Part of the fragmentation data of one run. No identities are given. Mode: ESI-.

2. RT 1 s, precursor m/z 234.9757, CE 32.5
59.0124|100
207.9518|5

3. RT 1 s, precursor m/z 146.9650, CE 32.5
61.9869|100

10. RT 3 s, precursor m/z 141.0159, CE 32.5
59.0124|100

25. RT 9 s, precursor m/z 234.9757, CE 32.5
59.0124|100

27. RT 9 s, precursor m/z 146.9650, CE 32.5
61.9869|100

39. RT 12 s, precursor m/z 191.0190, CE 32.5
57.0332|6
85.0281|29
87.0073|39
111.0074|100
129.0180|7
173.0084|4
191.0190|14

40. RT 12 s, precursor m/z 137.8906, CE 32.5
92.0993|1
100.9244|3
137.8906|100

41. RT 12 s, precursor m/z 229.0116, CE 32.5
78.9576|71
96.9682|100
138.9791|18
211.0006|4

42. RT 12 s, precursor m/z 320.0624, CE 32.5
79.0820|4
86.0235|7
92.9265|11
110.0235|100
111.0074|13
128.0340|27
172.0601|6
196.0598|5
240.0515|26

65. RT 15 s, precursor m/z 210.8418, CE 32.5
92.9266|95
94.9237|100

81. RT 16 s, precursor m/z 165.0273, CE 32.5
83.0236|100
96.9682|8

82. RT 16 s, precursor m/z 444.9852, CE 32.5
59.0124|7
116.9712|100
141.0159|12

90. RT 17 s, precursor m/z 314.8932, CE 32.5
92.9266|100
116.9713|4
150.8857|5

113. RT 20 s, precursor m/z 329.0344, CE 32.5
59.0124|12
83.0237|100
92.1025|5
92.9265|24
94.9235|7
130.1373|5
141.0161|18
154.1671|4
165.0280|6
246.9816|5

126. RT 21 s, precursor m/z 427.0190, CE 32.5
59.0124|41
83.0236|11
92.0975|13
92.1025|19
141.0159|100
157.1451|10
313.2187|10
350.0484|13

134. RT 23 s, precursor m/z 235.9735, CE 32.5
59.0124|100
154.0110|8
154.0612|4
191.9834|8

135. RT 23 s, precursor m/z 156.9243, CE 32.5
59.0124|56
78.9576|36
96.9682|100
113.9251|5
138.9135|13
156.9241|4

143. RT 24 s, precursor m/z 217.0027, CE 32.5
59.0124|100
78.9576|50
96.9682|93
174.9917|37
198.9176|6
217.0028|21

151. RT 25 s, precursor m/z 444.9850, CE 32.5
51.0526|9
57.9717|9
116.9712|100
131.1759|10
141.0155|13
231.1682|11
282.6869|12

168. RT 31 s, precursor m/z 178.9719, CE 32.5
78.9576|29
96.9682|100

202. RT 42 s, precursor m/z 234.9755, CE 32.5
59.0124|100
207.9513|6

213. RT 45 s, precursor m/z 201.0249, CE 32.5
59.0124|100
78.9576|6
157.0347|6
158.8918|6
201.0245|11

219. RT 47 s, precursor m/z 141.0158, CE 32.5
59.0124|100

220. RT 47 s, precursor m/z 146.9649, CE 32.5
61.9869|100

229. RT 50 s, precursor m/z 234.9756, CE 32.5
59.0124|100
148.9378|5
207.9514|6

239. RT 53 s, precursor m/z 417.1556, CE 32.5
59.0124|100

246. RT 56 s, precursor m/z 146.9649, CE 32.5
61.9869|100

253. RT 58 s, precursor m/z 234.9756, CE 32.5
59.0124|100
207.9526|6

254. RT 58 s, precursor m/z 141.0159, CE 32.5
59.0124|100

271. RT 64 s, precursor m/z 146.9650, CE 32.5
61.9869|100

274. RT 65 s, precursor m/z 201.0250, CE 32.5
59.0124|100
99.9243|5
157.0347|10
201.0247|14

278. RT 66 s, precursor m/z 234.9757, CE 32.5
59.0124|100
207.9516|7

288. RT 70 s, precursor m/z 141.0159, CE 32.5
59.0124|100

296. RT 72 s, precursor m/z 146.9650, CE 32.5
61.9869|100

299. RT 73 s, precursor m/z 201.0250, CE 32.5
59.0124|100
99.9243|8
157.0349|8
201.0248|15

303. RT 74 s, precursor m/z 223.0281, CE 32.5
52.4194|3
52.6338|3
73.7978|3
78.0295|3
153.3671|3
206.4180|4
223.0280|100

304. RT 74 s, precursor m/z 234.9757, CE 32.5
59.0124|100
207.9515|5

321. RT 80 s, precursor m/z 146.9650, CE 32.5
61.9869|100

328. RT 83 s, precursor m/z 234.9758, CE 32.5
59.0124|100
207.9510|7

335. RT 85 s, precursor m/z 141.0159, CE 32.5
59.0124|100

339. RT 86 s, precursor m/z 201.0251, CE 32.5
59.0124|100
99.9244|13
157.0346|8
201.0251|18

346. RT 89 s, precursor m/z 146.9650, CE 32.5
61.9869|100

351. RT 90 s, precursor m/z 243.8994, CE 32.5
61.9869|100
115.9194|13
197.9058|29
243.8996|14

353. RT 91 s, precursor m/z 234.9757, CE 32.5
59.0124|100
207.9512|6

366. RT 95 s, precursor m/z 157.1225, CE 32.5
55.9470|2
59.0124|12
85.0641|2
97.0645|2
98.9380|5
111.0800|2
113.0959|5
113.9249|12
139.0753|4
157.1224|100

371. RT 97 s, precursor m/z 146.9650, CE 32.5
61.9869|100

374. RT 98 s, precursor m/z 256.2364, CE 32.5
68.9285|4
92.0994|5
113.9206|5
256.2364|100

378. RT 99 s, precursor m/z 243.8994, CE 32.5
61.9869|100
115.9198|6
151.9126|4
197.9061|32
243.8986|13

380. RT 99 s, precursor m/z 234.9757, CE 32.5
59.0124|100
207.9518|6

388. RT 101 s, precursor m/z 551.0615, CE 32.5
61.9869|100
342.2103|14
380.0389|15
381.0493|77
455.5379|11
488.0662|83

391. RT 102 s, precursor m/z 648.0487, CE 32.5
93.9350|10
100.9322|40
115.9195|100
155.1539|11
158.9741|35
199.8576|13
432.7745|12

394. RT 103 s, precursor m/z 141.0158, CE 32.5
59.0124|100

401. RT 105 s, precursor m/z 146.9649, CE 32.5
61.9869|100

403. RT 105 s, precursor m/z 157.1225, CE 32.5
59.0123|8
85.0640|2
98.9375|6
100.9255|3
111.0805|3
113.0958|7
113.9249|15
129.0837|2
139.0752|4
157.1224|100

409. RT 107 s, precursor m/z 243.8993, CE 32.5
61.9869|100
100.9321|5
115.9192|8
197.9057|31
243.8991|13

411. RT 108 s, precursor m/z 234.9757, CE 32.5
59.0124|100
207.9514|7

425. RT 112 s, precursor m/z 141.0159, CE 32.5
59.0124|100

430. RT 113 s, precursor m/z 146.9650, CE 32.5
61.9869|100

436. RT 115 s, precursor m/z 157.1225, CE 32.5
59.0123|9
60.0785|2
64.0064|2
92.0213|2
97.0643|2
98.9379|3
113.0959|7
113.9250|16
114.9323|3
157.1224|100

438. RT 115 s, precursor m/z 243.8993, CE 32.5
61.9869|100
115.9194|10
197.9061|36
243.8994|15

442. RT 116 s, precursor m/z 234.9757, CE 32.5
59.0124|100
207.9517|6

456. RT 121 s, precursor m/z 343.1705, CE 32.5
54.0707|10
92.1024|15
106.0412|76
119.0492|83
120.9681|12
176.9192|13
183.0812|21
211.1126|100
223.1121|17
343.1699|76

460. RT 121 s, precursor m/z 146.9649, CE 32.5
61.9869|100

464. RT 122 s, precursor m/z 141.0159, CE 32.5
59.0124|100

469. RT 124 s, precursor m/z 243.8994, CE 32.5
61.9869|100
92.1011|4
115.9196|7
197.9058|35
243.8987|13

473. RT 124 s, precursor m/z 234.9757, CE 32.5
59.0124|100
207.9516|6

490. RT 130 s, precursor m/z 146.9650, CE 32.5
61.9869|100

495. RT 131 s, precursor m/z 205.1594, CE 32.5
129.9912|2
133.9053|2
152.9600|2
162.8922|2
192.9313|2
205.1593|100

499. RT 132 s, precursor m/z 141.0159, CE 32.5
59.0124|100

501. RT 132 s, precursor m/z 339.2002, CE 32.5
78.0250|5
92.1011|7
103.8838|5
112.9803|6
132.8774|6
183.0114|10
242.8689|7
339.2002|100

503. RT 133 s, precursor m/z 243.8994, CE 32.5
61.9869|100
100.9324|4
115.9195|12
197.9062|34
243.8995|16

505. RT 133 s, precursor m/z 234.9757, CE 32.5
59.0124|100
207.9520|5

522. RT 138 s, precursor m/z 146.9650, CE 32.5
61.9869|100

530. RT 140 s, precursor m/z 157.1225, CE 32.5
57.0330|2
59.0124|8
98.9378|9
111.0799|2
113.0958|7
113.9249|23
114.9325|3
116.8998|2
139.0750|4
157.1225|100

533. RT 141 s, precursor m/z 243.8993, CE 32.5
61.9869|100
115.9194|11
197.9060|31
243.8988|15

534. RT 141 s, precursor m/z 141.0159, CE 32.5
59.0124|100

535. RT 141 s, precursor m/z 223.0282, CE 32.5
59.0124|3
61.9870|4
74.9895|4
206.9962|5
223.0281|100

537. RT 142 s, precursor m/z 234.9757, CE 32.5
59.0124|100
207.9522|6

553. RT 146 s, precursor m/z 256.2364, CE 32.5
85.0735|4
126.8358|4
158.1339|3
168.8862|4
256.2365|100

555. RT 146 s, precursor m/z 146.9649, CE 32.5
61.9869|100

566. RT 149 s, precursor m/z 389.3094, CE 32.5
59.0124|100

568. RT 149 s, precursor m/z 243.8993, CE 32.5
61.9869|100
92.1026|4
115.9192|13
197.9059|26
243.8990|13

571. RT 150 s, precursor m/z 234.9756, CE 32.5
59.0124|100
92.1009|4
207.9520|7

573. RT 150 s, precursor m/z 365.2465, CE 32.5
58.0688|70
59.0124|72
60.0835|64
92.0992|93
105.9450|86
159.1725|83
172.1401|81
247.2321|80
341.7508|100

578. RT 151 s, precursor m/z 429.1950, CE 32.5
91.0208|15
92.0987|7
95.9835|5
100.9322|31
115.9194|100
116.9270|9
172.9542|5
222.8373|6
235.1782|6
373.3520|5

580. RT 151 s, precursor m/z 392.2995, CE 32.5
59.0124|100
60.0157|15
61.0167|21
61.9869|34
65.9217|7
328.1822|8
354.3946|9

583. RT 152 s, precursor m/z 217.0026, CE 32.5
59.0124|100
61.9869|6
174.9916|39
217.0024|16

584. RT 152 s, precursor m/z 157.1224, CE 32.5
59.0124|11
92.0982|5
92.1041|4
98.9378|29
113.0595|18
113.0958|8
113.9250|99
114.9327|9
139.0755|4
157.1224|100

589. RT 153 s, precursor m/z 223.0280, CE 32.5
59.0123|2
71.8797|2
74.9893|6
223.0281|100

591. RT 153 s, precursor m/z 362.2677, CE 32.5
92.1007|50
109.0963|19
174.9591|19
220.8519|20
247.9615|21
255.2345|100

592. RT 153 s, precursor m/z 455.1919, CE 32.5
59.0124|13
92.1002|14
99.9243|69
115.9198|21
126.8653|14
126.9285|29
134.0746|12
230.1760|13
360.8215|13
455.1919|100

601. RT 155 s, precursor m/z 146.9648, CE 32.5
61.9869|100

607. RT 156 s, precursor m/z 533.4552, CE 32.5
55.9546|4
59.0124|10
113.1083|4
155.0545|5
255.2330|100
282.3073|5
382.4652|5
394.1616|5
533.4547|6

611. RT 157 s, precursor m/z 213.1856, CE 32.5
57.0331|5
92.0994|5
213.1856|100

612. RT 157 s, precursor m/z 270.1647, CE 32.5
92.1001|97
122.8753|100
134.0593|80
181.1615|75

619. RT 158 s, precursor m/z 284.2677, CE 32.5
68.0890|7
138.0709|8
161.1080|7
210.0443|9
271.8219|9
284.2676|100

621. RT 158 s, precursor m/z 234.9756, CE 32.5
59.0124|100
92.0998|5
207.9515|6

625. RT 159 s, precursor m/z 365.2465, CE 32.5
58.8990|80
66.0270|87
103.0881|87
211.8590|100

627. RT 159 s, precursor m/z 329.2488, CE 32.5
56.0685|14
59.0124|25
148.8495|14
151.8681|15
255.2335|14
329.2514|100

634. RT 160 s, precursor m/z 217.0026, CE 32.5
59.0124|100
61.9869|26
170.8869|12
174.9917|38
217.0025|20

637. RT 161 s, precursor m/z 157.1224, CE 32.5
59.0124|8
98.9380|22
98.9441|3
113.0594|6
113.0959|6
113.9250|73
114.9326|5
157.1225|100

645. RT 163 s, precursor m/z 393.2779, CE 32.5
65.0235|79
75.0197|72
81.9828|78
158.9315|100
180.8618|95
233.2037|91
338.2880|89

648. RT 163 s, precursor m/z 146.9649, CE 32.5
61.9869|100

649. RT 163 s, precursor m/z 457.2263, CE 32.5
50.0358|5
74.9015|6
83.8750|6
92.1013|12
100.9323|29
107.0331|6
115.9194|100
116.9271|12
277.9037|7
360.9050|6

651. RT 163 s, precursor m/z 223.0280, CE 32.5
59.0124|10
69.8847|4
74.9894|6
75.9442|4
96.0854|4
223.0281|100

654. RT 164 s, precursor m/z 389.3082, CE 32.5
59.0124|100

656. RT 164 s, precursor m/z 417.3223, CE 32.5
59.0124|100

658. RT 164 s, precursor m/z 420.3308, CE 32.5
59.0124|100
60.0158|23
61.0166|34
61.9869|38
92.1015|26
181.8180|7

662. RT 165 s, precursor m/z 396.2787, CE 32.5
51.8549|75
62.8718|76
64.6268|74
113.5867|100
189.8498|85
274.5321|89

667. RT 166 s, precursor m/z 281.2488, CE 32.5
123.0905|1
281.2487|100

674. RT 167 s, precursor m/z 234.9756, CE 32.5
59.0124|100
207.9525|9

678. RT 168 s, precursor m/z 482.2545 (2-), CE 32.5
78.9575|100
92.0981|20
96.9682|47
99.9244|15
150.0673|16
152.9948|23
241.0116|38
283.2641|69
303.2337|45
744.9655|18

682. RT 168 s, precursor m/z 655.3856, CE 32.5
51.9290|4
58.0509|5
59.0124|100
71.8874|6
190.2393|6
235.7288|5
251.2244|5
355.0182|6
460.5194|6

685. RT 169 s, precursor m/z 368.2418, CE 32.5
52.5550|5
59.5537|6
61.9869|100
64.7366|7
65.3117|5
65.7712|5
75.4025|5
117.3455|6
120.9187|6
138.5069|5

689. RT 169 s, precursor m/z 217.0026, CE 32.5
59.0124|100
61.9870|28
62.0692|4
83.0541|5
139.9094|5
170.8862|12
174.9917|46
208.9658|5
217.0033|18

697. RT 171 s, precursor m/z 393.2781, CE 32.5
98.9611|84
116.0402|100
199.1222|75
336.1218|83

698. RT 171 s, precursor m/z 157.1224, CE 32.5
57.0329|4
59.0123|9
97.0643|5
98.9378|33
111.0803|5
113.0596|9
113.0958|7
113.9250|100
114.9327|7
157.1225|98

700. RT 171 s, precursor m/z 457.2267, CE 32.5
100.9323|24
115.9195|100
121.9779|4
157.0829|5
262.3257|6
337.0640|5
440.9726|5

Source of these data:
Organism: Homo sapiens
Acquired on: Thermo Q Exactive Orbitrap
Strain: A375
Extract: methanol
Method: negative ion mode, C18 reversed phase
Material: melanoma cells
Sample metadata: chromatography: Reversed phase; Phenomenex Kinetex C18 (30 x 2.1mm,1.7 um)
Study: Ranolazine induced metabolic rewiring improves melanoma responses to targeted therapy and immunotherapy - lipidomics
